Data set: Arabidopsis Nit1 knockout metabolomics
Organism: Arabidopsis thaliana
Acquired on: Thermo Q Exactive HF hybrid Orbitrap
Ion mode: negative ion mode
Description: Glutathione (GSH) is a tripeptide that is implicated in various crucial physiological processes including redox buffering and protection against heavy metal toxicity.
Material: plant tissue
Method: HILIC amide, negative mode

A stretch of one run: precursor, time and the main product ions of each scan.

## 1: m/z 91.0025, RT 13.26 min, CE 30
57.051: 996; 57.518: 999

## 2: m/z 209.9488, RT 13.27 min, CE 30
61.987: 999; 209.949: 689

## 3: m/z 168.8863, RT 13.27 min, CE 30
61.987: 89; 122.893: 999

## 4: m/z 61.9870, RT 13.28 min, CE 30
61.987: 999

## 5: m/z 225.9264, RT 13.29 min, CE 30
61.987: 999; 225.927: 644

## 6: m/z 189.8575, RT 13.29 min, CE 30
61.987: 166; 143.864: 999; 161.875: 468; 189.857: 165

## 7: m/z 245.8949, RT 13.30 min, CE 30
61.987: 999; 199.901: 377; 213.802: 99; 245.895: 379

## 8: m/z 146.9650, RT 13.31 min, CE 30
61.987: 999

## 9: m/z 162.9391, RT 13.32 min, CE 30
61.987: 999; 116.920: 31

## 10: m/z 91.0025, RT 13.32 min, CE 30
60.590: 997; 70.236: 999

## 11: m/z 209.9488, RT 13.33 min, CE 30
61.987: 999; 209.949: 733

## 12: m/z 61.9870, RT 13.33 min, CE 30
61.987: 999

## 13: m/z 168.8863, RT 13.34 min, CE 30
61.987: 100; 122.893: 999

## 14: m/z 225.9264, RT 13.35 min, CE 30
61.987: 999; 225.927: 657

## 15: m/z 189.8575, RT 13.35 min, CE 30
61.987: 144; 143.864: 999; 161.875: 466; 189.857: 138

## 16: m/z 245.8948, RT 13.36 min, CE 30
61.987: 999; 199.902: 356; 213.786: 45; 213.811: 85; 245.895: 398

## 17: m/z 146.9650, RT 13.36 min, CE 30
61.987: 999

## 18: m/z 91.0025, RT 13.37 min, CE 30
51.218: 999; 82.663: 878

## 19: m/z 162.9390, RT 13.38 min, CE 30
61.987: 999; 116.920: 26

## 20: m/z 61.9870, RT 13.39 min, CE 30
61.987: 999

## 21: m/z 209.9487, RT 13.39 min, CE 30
61.987: 999; 209.949: 734

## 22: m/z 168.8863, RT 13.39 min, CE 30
61.987: 93; 122.893: 999

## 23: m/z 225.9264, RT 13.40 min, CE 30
61.987: 999; 225.927: 530

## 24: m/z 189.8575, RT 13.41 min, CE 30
61.987: 167; 143.864: 999; 161.875: 471; 189.858: 152

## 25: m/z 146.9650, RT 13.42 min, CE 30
61.987: 999

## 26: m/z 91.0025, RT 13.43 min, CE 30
51.383: 817; 59.594: 999

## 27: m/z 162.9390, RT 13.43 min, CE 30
61.987: 999; 116.920: 23

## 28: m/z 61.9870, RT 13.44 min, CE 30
61.987: 999

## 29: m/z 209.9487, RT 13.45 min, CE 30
61.987: 999; 209.949: 784

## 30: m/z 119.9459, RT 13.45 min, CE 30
61.987: 999; 65.355: 52; 77.328: 58

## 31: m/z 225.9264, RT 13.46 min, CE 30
61.987: 999; 225.927: 581

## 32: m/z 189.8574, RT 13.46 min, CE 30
61.987: 159; 143.864: 999; 161.875: 465; 189.858: 134

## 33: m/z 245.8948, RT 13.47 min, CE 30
61.987: 999; 199.901: 368; 245.895: 412

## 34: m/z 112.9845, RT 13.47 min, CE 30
61.013: 999; 70.134: 871; 74.633: 982; 78.578: 998

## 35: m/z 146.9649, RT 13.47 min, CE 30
61.987: 999

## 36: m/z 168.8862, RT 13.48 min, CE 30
61.987: 95; 122.893: 999

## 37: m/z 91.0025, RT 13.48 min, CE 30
61.934: 933; 69.686: 999

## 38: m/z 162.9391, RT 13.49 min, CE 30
61.987: 999; 116.920: 21

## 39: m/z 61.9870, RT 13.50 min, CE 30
61.987: 999

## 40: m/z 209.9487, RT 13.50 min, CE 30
61.987: 999; 209.949: 788

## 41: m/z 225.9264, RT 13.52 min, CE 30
61.987: 999; 225.927: 594

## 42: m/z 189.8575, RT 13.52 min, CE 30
61.987: 169; 143.864: 999; 161.875: 492; 189.857: 143

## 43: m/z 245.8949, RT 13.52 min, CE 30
61.987: 999; 153.909: 23; 199.902: 430; 245.895: 419

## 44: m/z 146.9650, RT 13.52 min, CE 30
61.987: 999

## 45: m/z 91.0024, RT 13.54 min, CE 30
51.151: 950; 58.373: 990; 60.437: 961; 60.883: 906; 66.008: 999; 78.557: 970; 86.919: 926

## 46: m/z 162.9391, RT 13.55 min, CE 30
61.987: 999; 116.920: 27

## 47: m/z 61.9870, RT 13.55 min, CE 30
61.987: 999

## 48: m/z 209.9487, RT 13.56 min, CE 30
61.987: 999; 209.949: 823

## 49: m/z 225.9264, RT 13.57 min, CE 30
61.987: 999; 225.926: 521

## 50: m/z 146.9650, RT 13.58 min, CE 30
61.987: 999

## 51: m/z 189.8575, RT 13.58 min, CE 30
61.987: 179; 143.864: 999; 161.875: 503; 189.858: 162
